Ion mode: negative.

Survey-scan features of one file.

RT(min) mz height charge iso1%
17.21 169.878 7.6e0 - -
17.21 166.991 7.1e0 - -
17.21 116.817 4.5e0 - -
17.21 805.595 4.1e0 - -
17.21 119.058 4.1e0 - -
17.21 121.034 3.0e0 - -
17.21 118.988 3.0e0 - -
17.21 116.542 3.0e0 - -
17.21 118.572 2.0e0 - -
17.23 928.253 2.0e0 - -
17.23 183.885 2.0e0 - -
17.24 116.037 8.1e0 - -
17.24 128.037 5.4e0 - -
17.24 822.567 2.0e0 - -
17.26 713.181 1.4e1 - -
17.26 160.894 7.1e0 - -
17.26 116.636 5.1e0 - -
17.26 468.959 2.0e0 - -
17.28 117.524 4.1e0 - -
17.28 185.912 2.0e0 - -
17.31 176.844 5.3e0 - -
17.31 101.097 4.1e0 - -
17.31 129.054 4.1e0 - -
17.35 925.215 1.7e1 - -
17.35 113.257 4.1e0 - -
17.35 100.081 4.1e0 - -
17.35 146.898 4.1e0 - -
17.36 118.929 1.0e1 - -
17.36 134.896 9.1e0 - -
17.36 117.494 5.1e0 - -
17.36 117.098 4.1e0 - -
17.40 116.188 1.4e1 - -
17.40 132.926 1.3e1 - -
17.40 113.988 1.0e1 - -
17.41 178.842 6.1e0 - -
17.41 116.142 2.0e0 - -
17.43 169.882 8.1e0 - -
17.46 142.881 5.1e0 - -
17.48 713.195 1.4e1 - -
17.48 118.925 1.0e1 - -
17.48 325.183 7.1e0 - -
17.50 134.896 9.1e0 - -
17.50 136.892 5.1e0 - -
17.50 128.038 4.1e0 - -
17.50 137.902 3.0e0 - -
17.52 102.932 8.1e0 - -
17.52 117.026 6.1e0 - -
17.52 123.011 2.0e0 - -
17.53 169.878 1.0e1 - -
17.53 166.993 6.7e0 - -
17.55 125.928 7.1e0 - -
17.55 113.524 4.1e0 - -
17.55 116.418 4.0e0 - -
17.55 197.848 3.0e0 - -
17.55 100.096 2.0e0 - -
17.58 637.136 9.1e0 - -
17.58 294.186 7.1e0 - -
17.60 115.005 7.1e0 - -
17.62 116.192 1.3e1 - -
17.63 168.990 1.1e1 - -
17.65 167.878 7.1e0 - -
17.67 368.972 1.5e1 - -
17.67 789.198 1.3e1 - -
17.67 418.975 7.3e0 - -
17.69 132.926 1.1e1 - -
17.69 125.930 9.6e0 - -
17.70 428.962 1.6e1 - -
17.70 401.931 1.5e1 - -
17.70 422.908 1.2e1 - -
17.70 469.904 1.1e1 - -
17.70 646.864 8.1e0 - -
17.72 292.989 1.6e1 - -
17.72 756.825 1.4e1 - -
17.72 564.946 1.2e1 - -
17.74 876.830 1.6e1 - -
17.74 605.880 1.3e1 - -
17.75 360.975 1.7e1 - -
17.87 622.641 1.6e1 - -
17.91 821.520 1.7e1 - -
17.92 629.621 1.7e1 - -
17.94 137.008 1.4e1 - -
18.01 148.902 1.7e1 - -
18.01 142.900 1.6e1 - -
18.01 145.929 1.5e1 - -
18.03 186.885 1.5e1 - -
18.13 778.473 1.7e1 - -
18.13 905.417 1.6e1 - -
18.14 220.830 1.7e1 - -
18.16 657.516 1.6e1 - -
18.16 443.686 1.5e1 - -
18.20 389.705 1.1e1 - -
18.21 355.720 1.8e1 - -
18.21 639.574 1.4e1 - -
18.21 213.829 1.2e1 - -
18.23 261.823 1.5e1 - -
18.23 103.920 1.3e1 - -
18.23 548.597 1.0e1 - -
18.25 390.829 1.6e1 - -
18.26 184.893 1.7e1 - -
18.30 378.712 1.3e1 - -
